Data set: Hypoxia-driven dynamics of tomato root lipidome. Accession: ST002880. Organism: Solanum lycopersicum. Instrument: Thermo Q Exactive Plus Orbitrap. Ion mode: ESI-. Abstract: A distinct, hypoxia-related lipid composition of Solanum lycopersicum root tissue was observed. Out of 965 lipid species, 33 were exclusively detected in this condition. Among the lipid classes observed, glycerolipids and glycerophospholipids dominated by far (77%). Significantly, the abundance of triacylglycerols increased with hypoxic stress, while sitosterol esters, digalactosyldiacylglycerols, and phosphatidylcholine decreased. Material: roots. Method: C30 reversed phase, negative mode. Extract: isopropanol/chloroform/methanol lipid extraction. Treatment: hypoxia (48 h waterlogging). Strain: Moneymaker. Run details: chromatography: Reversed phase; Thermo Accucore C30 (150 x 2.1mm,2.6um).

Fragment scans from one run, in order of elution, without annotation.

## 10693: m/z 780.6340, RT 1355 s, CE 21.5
M/Z, I
68.9942, 0.13
70.9161, 0.07
112.9842, 1.00

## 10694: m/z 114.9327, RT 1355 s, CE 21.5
M/Z, I
68.9942, 0.55
70.9104, 0.11
70.9147, 0.17
84.8996, 0.04
97.9295, 0.08
99.9245, 0.55
100.1209, 0.05
114.9327, 1.00

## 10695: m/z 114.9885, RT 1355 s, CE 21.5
M/Z, I
68.9942, 0.78
97.9297, 0.13
99.9243, 1.00
111.9304, 0.08
114.9883, 0.11

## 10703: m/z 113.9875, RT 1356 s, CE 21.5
M/Z, I
68.9942, 1.00
69.9976, 0.99
97.9297, 0.06
113.9876, 0.21

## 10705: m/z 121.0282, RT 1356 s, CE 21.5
M/Z, I
70.0321, 0.24
70.0362, 0.04
72.0682, 0.03
91.1082, 0.02
94.0282, 0.03
121.0282, 1.00

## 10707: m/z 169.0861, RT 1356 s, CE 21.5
M/Z, I
58.9426, 0.05
61.9455, 0.06
71.0487, 0.07
125.0593, 0.08
125.0958, 1.00
158.0313, 0.06
161.8696, 0.05
169.0859, 0.39

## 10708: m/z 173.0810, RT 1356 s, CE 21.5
M/Z, I
59.0121, 0.06
63.0494, 0.05
99.9243, 0.06
111.0800, 0.43
116.9267, 0.07
129.8778, 0.07
173.0808, 1.00

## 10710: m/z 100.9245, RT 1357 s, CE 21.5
M/Z, I
95.0045, 0.04
100.9246, 1.00

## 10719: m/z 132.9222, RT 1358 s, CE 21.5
M/Z, I
100.9320, 0.06
115.9193, 1.00
116.9196, 0.05
132.9221, 0.19

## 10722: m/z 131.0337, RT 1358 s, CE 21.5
M/Z, I
85.0642, 0.16
86.1068, 0.11
87.0436, 0.55
87.0482, 0.11
99.9244, 0.38
113.9248, 1.00
131.0330, 0.24

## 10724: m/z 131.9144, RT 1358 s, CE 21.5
M/Z, I
99.9242, 0.08
100.9320, 0.09
115.9194, 1.00

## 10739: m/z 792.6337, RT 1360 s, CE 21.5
M/Z, I
68.9942, 0.11
112.9842, 1.00

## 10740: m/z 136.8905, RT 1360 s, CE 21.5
M/Z, I
93.0331, 0.22
93.0445, 0.09
136.8904, 1.00

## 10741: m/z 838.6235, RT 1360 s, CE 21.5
M/Z, I
100.9321, 0.15
115.9194, 0.46
158.9744, 1.00

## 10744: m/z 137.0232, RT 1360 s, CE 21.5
M/Z, I
93.0331, 0.98
93.0444, 0.58
137.0234, 1.00

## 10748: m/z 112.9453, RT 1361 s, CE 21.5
M/Z, I
68.9942, 1.00

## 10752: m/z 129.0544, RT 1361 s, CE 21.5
M/Z, I
56.0880, 0.37
83.0639, 0.39
85.0279, 1.00
99.9244, 0.67
129.0539, 0.55

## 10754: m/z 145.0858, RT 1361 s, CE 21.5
M/Z, I
100.9322, 0.48
101.9322, 0.06
115.9193, 1.00
116.9194, 0.11

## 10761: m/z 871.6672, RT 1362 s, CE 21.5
M/Z, I
215.2684, 0.87
288.9735, 0.74
380.1991, 0.92
383.9399, 0.88
411.2368, 0.78
434.4980, 0.79
577.7765, 0.82
598.5623, 0.86
644.1187, 0.78
656.4951, 1.00

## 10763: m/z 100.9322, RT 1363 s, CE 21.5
M/Z, I
99.9243, 0.34
100.9021, 0.01
100.9245, 0.39
100.9322, 1.00
100.9444, 0.17
100.9660, 0.01

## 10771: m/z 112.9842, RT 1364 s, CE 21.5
M/Z, I
68.9942, 1.00
112.9842, 0.09

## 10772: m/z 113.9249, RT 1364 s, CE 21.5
M/Z, I
68.9942, 1.00
69.9976, 0.87
97.9297, 0.10
113.9249, 0.95

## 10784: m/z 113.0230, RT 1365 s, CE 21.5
M/Z, I
68.9942, 1.00

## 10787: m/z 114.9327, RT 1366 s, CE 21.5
M/Z, I
68.9942, 0.31
93.8672, 0.03
97.9299, 0.08
99.9242, 0.54
114.9326, 1.00

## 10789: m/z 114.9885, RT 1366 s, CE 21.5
M/Z, I
68.9942, 0.42
71.0729, 0.18
97.9298, 0.16
99.9243, 1.00

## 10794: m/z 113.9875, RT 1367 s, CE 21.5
M/Z, I
68.9942, 1.00
69.9976, 1.00
70.0323, 0.26
97.9298, 0.11
113.9874, 0.20

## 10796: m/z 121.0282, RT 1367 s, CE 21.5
M/Z, I
68.0580, 0.02
90.8865, 0.03
121.0282, 1.00

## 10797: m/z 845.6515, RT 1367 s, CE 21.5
M/Z, I
71.2168, 0.48
71.2209, 1.00
71.2242, 0.37
115.6521, 0.30
118.3804, 0.29
132.6599, 0.37
172.3524, 0.33
209.2362, 0.31
279.8797, 0.32
318.9247, 0.35

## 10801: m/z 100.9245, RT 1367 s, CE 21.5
M/Z, I
70.9071, 0.04
70.9113, 0.11
74.0661, 0.02
100.9246, 1.00

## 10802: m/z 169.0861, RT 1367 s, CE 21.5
M/Z, I
57.9443, 0.06
69.9545, 0.46
69.9587, 0.23
71.0486, 0.06
125.0958, 1.00
154.8782, 0.06
169.0861, 0.38

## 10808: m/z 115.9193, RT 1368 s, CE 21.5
M/Z, I
97.9297, 0.01
99.9243, 0.12
115.9193, 1.00

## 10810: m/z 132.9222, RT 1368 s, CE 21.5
M/Z, I
100.9321, 0.05
115.9193, 1.00
116.9195, 0.04
132.9222, 0.21

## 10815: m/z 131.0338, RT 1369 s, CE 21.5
M/Z, I
57.9799, 0.08
85.0646, 0.10
87.0436, 0.34
98.9374, 0.09
99.9243, 0.32
113.9249, 1.00
131.0339, 0.12

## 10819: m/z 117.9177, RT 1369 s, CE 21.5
M/Z, I
99.9243, 1.00
100.9245, 0.16
117.9176, 0.39

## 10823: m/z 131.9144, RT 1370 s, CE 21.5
M/Z, I
99.9243, 0.10
100.9321, 0.06
115.9193, 1.00

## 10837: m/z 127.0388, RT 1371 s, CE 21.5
M/Z, I
71.2128, 0.44
71.2191, 1.00
71.2225, 0.50
74.8240, 0.34
83.0487, 0.63
88.6918, 0.29
95.0224, 0.30
101.3116, 0.34
111.8345, 0.32
121.7292, 0.33

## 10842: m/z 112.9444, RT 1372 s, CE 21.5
M/Z, I
68.9942, 1.00

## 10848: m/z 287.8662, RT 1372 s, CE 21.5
M/Z, I
161.8880, 0.13
208.8973, 0.09
255.8759, 1.00

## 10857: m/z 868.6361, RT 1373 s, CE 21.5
M/Z, I
100.9320, 0.17
115.9193, 0.40
158.9744, 1.00

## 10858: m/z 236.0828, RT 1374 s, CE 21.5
M/Z, I
91.9294, 0.24
93.9770, 0.20
103.9191, 0.28
119.8959, 0.21
176.0248, 0.55
178.0401, 0.72
203.9403, 1.00
204.9403, 0.69
236.0804, 0.57

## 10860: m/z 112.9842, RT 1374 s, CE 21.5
M/Z, I
68.9942, 1.00
112.9842, 0.11

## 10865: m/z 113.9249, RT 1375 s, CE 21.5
M/Z, I
68.9942, 0.94
69.9976, 0.90
97.9301, 0.11
113.9248, 1.00

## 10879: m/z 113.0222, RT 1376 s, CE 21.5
M/Z, I
68.9942, 1.00

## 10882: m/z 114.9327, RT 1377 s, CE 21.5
M/Z, I
68.9942, 0.36
97.9297, 0.08
99.9244, 0.52
114.9327, 1.00

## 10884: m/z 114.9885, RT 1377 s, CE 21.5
M/Z, I
68.9942, 0.47
71.0713, 0.15
71.0754, 0.05
97.9297, 0.14
99.9243, 1.00
114.9886, 0.05

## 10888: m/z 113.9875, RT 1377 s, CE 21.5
M/Z, I
68.9942, 1.00
69.9976, 0.91
70.0311, 0.21
97.9297, 0.10
113.9877, 0.23

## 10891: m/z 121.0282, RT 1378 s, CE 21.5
M/Z, I
60.9550, 0.02
69.0201, 0.02
89.0253, 0.02
121.0281, 1.00

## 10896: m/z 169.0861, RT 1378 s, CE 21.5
M/Z, I
71.0485, 0.09
125.0596, 0.10
125.0690, 0.06
125.0958, 1.00
169.0859, 0.40

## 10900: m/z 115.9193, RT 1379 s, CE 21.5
M/Z, I
99.9243, 0.11
115.9193, 1.00

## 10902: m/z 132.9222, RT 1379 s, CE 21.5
M/Z, I
100.9322, 0.06
115.9193, 1.00
116.9196, 0.05
132.9221, 0.20

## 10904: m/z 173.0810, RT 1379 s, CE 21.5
M/Z, I
59.0123, 0.07
99.9244, 0.06
111.0802, 0.75
116.9272, 0.11
129.8776, 0.10
173.0809, 1.00

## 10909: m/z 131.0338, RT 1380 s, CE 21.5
M/Z, I
85.0644, 0.17
87.0433, 0.62
99.9244, 0.48
113.9249, 1.00
131.0333, 0.29

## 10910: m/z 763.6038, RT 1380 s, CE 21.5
M/Z, I
180.1793, 0.02
211.0875, 0.02
211.9752, 0.02
262.0504, 0.02
311.9198, 0.02
559.6525, 0.03
691.0487, 0.02
763.6035, 1.00

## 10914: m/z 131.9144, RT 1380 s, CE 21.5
M/Z, I
99.9242, 0.12
100.9318, 0.05
115.9193, 1.00

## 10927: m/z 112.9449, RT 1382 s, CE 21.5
M/Z, I
68.9942, 1.00

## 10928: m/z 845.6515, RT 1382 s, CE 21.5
M/Z, I
63.0347, 0.76
80.0775, 0.88
447.3444, 0.88
540.3997, 0.79
552.0245, 0.86
554.5997, 1.00

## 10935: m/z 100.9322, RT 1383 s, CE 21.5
M/Z, I
68.9030, 0.05
100.9321, 1.00

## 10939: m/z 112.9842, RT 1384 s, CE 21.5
M/Z, I
68.9943, 1.00
112.9842, 0.10

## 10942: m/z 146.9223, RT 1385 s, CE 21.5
M/Z, I
53.5448, 0.20
59.2814, 0.20
71.2196, 1.00
83.9418, 0.19
87.6643, 0.22
90.9319, 0.49
107.2931, 0.20
123.8865, 0.19
132.6663, 0.22
135.7124, 0.20

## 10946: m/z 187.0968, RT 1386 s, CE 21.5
M/Z, I
125.0959, 0.41
126.0994, 0.04
159.8926, 0.03
165.1812, 0.03
187.0968, 1.00

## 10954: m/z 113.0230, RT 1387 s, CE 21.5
M/Z, I
68.9942, 1.00

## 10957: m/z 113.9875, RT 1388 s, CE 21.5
M/Z, I
68.9942, 1.00
69.9976, 0.98
70.9241, 0.11
70.9283, 0.29
91.8964, 0.05
113.9876, 0.16

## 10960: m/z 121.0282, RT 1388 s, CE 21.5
M/Z, I
58.1469, 0.04
70.7993, 0.19
70.8040, 0.15
109.9100, 0.04
121.0281, 1.00

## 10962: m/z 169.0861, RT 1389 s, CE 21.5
M/Z, I
70.9052, 0.27
83.0484, 0.07
125.0959, 1.00
169.0861, 0.30

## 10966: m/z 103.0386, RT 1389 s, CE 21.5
M/Z, I
57.0331, 1.00
58.9058, 0.10
59.0124, 0.14
59.0487, 0.25
103.0386, 0.26

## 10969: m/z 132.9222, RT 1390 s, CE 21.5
M/Z, I
53.6397, 0.05
70.8511, 0.28
89.6120, 0.04
107.3920, 0.05
115.9193, 1.00
116.9199, 0.06
132.9222, 0.21

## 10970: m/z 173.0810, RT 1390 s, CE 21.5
M/Z, I
59.0122, 0.05
73.8915, 0.05
111.0801, 0.53
129.0906, 0.06
149.8305, 0.05
173.0810, 1.00

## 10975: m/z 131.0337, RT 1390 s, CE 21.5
M/Z, I
84.9737, 0.28
85.0640, 0.46
87.0436, 1.00
131.0337, 0.63

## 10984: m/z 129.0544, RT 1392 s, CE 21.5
M/Z, I
50.7498, 0.11
67.6893, 0.10
70.0095, 0.20
70.0136, 1.00
85.0279, 0.22
111.4461, 0.10

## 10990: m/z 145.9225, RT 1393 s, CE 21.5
M/Z, I
50.4652, 0.21
55.1044, 0.20
66.3102, 0.22
68.4075, 0.21
71.2186, 1.00
90.9319, 0.32
116.9196, 0.41
124.5760, 0.19
133.1637, 0.23

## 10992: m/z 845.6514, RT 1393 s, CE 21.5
M/Z, I
61.6225, 0.28
85.9707, 0.33
96.1033, 0.27
97.2664, 1.00
132.3696, 0.35
162.5444, 0.33
219.2865, 0.69
327.7132, 0.31

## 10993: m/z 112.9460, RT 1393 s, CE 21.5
M/Z, I
68.9942, 1.00

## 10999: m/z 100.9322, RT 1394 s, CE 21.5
M/Z, I
99.9244, 0.44
100.9245, 0.40
100.9321, 1.00
100.9444, 0.22

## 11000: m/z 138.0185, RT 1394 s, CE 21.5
M/Z, I
59.9434, 0.05
70.0885, 0.26
70.0929, 0.25
74.9041, 0.06
84.9567, 0.05
100.0648, 0.05
108.0201, 0.08
130.8839, 0.05
138.0185, 1.00

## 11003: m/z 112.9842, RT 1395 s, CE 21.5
M/Z, I
68.9942, 1.00
112.9842, 0.09

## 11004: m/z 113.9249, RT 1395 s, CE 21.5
M/Z, I
68.9942, 1.00
69.9976, 0.84
97.9300, 0.04
113.9249, 0.39

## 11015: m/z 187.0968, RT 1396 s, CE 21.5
M/Z, I
56.9481, 0.03
125.0961, 0.42
142.8969, 0.06
143.8979, 0.07
158.8922, 0.12
159.8929, 0.12
187.0968, 1.00

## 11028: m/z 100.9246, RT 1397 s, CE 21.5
M/Z, I
73.9151, 0.03
100.9246, 1.00

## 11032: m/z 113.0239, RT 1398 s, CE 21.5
M/Z, I
68.9942, 1.00

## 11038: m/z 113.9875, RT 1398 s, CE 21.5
M/Z, I
68.9942, 1.00
69.9976, 0.82
97.9297, 0.07
113.9875, 0.18

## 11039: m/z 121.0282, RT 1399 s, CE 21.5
M/Z, I
54.9712, 0.02
55.5363, 0.03
56.9159, 0.03
59.3881, 0.02
70.6291, 0.06
70.6332, 0.14
85.5381, 0.03
121.0282, 1.00

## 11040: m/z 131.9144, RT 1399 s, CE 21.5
M/Z, I
99.9243, 0.09
100.9323, 0.05
115.9193, 1.00

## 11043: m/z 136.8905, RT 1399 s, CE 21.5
M/Z, I
75.0032, 0.03
93.0331, 0.19
93.0444, 0.09
136.8905, 1.00

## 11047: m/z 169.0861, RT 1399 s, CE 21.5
M/Z, I
71.0485, 0.09
125.0958, 1.00
142.9696, 0.06
169.0858, 0.52

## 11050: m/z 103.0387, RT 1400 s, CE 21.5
M/Z, I
57.0331, 1.00
59.0487, 0.24
97.0440, 0.09
100.9245, 0.11
103.0386, 0.28

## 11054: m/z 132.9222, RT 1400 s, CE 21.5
M/Z, I
100.9322, 0.08
115.9194, 1.00
116.9196, 0.04
132.9221, 0.18

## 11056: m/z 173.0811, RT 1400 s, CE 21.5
M/Z, I
69.9545, 0.65
98.0224, 0.06
99.9247, 0.08
111.0801, 0.58
115.9191, 0.14
116.9267, 0.08
129.8778, 0.08
173.0809, 1.00

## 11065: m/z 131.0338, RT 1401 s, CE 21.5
M/Z, I
87.0436, 0.32
99.9243, 0.42
104.8552, 0.12
104.8807, 0.12
113.9251, 1.00
131.0340, 0.30

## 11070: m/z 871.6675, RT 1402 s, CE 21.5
M/Z, I
61.3010, 0.14
70.4118, 1.00
80.0431, 0.14
92.8147, 0.14
112.1784, 0.15
126.2140, 0.13
205.9481, 0.14

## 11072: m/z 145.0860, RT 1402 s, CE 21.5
M/Z, I
83.0487, 0.04
100.9322, 0.42
101.0595, 0.04
115.9194, 1.00
116.9194, 0.12
116.9273, 0.04

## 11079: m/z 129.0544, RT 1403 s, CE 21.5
M/Z, I
85.0280, 0.61
99.9243, 0.73
127.0288, 0.56
129.0546, 1.00

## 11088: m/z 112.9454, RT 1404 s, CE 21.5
M/Z, I
68.9942, 1.00

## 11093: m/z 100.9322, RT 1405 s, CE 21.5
M/Z, I
99.9243, 0.33
100.9015, 0.01
100.9245, 0.37
100.9322, 1.00
100.9443, 0.16
100.9661, 0.01
101.0230, 0.01

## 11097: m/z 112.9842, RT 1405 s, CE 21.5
M/Z, I
68.9942, 1.00
112.9842, 0.11

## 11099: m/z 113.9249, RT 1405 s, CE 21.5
M/Z, I
68.9942, 1.00
69.9976, 0.83
97.9298, 0.09
113.9249, 0.75

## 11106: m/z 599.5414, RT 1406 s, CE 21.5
M/Z, I
153.9702, 0.02
178.2130, 0.03
555.5524, 0.04
599.5417, 1.00

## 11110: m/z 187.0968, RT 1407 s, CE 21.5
M/Z, I
57.0146, 0.04
99.9240, 0.03
113.9246, 0.04
125.0958, 0.37
142.8970, 0.14
143.8974, 0.19
158.8919, 0.21
159.8930, 0.26
169.0859, 0.03
187.0967, 1.00

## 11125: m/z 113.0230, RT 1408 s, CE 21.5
M/Z, I
68.9942, 1.00

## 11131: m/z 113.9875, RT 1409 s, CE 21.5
M/Z, I
59.0487, 0.04
68.9942, 1.00
69.9976, 0.88
97.9300, 0.05
113.9875, 0.21

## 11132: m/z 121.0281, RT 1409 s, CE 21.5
M/Z, I
51.2877, 0.03
57.3467, 0.03
60.8739, 0.03
64.5124, 0.03
70.6299, 0.10
70.6342, 0.12
102.9291, 0.03
121.0282, 1.00

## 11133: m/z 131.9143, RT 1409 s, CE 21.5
M/Z, I
70.3377, 0.21
99.9243, 0.11
100.9323, 0.04
115.9193, 1.00

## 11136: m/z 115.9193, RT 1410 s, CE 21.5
M/Z, I
70.9079, 0.02
70.9121, 0.01
99.9244, 0.12
115.9194, 1.00

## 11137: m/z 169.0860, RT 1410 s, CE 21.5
M/Z, I
71.0486, 0.08
108.9403, 0.05
123.0801, 0.07
125.0958, 1.00
169.0861, 0.41

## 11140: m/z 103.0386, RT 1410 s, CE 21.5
M/Z, I
57.0331, 1.00
59.0488, 0.27
62.0755, 0.09
71.9069, 0.11
103.0388, 0.29

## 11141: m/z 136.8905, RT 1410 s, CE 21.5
M/Z, I
51.9134, 0.05
66.0465, 0.04
93.0330, 0.17
93.0445, 0.10
136.8905, 1.00

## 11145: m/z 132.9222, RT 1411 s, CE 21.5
M/Z, I
100.9322, 0.06
115.9194, 1.00
132.9223, 0.16

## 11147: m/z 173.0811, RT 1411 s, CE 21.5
M/Z, I
59.0123, 0.05
99.9244, 0.07
100.9311, 0.06
111.0801, 0.54
145.0342, 0.06
173.0811, 1.00

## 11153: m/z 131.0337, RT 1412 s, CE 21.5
M/Z, I
75.0012, 0.21
87.0437, 0.86
99.9246, 0.49
113.9252, 1.00

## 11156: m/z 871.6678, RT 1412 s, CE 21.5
M/Z, I
80.8767, 0.60
159.8699, 0.68
205.0595, 0.58
219.2297, 0.74
219.2474, 1.00
551.8501, 0.60

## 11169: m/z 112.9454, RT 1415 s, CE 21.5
M/Z, I
68.9942, 1.00

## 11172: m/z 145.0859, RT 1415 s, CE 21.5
M/Z, I
83.0486, 0.04
100.9322, 0.33
101.0593, 0.06
101.9322, 0.04
115.9194, 1.00
116.9194, 0.12

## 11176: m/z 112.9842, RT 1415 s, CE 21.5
M/Z, I
68.9942, 1.00
112.9842, 0.10

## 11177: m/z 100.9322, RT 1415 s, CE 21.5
M/Z, I
60.9991, 0.01
83.9292, 0.01
100.9321, 1.00

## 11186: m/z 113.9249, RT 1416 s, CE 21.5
M/Z, I
68.9942, 1.00
69.9976, 0.76
97.9301, 0.09
113.9249, 0.61

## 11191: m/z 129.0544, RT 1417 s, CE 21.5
M/Z, I
60.0590, 0.34
64.9006, 0.31
69.8836, 0.34
85.0280, 1.00
110.0478, 0.37

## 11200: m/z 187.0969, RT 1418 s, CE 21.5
M/Z, I
51.9047, 0.04
72.0513, 0.03
119.9388, 0.03
125.0959, 0.41
126.0699, 0.03
142.8968, 0.11
143.8978, 0.14
158.8923, 0.21
159.8925, 0.25
187.0968, 1.00

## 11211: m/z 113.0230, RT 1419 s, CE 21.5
M/Z, I
68.9943, 1.00

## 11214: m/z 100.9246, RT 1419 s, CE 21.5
M/Z, I
77.8723, 0.03
100.9246, 1.00
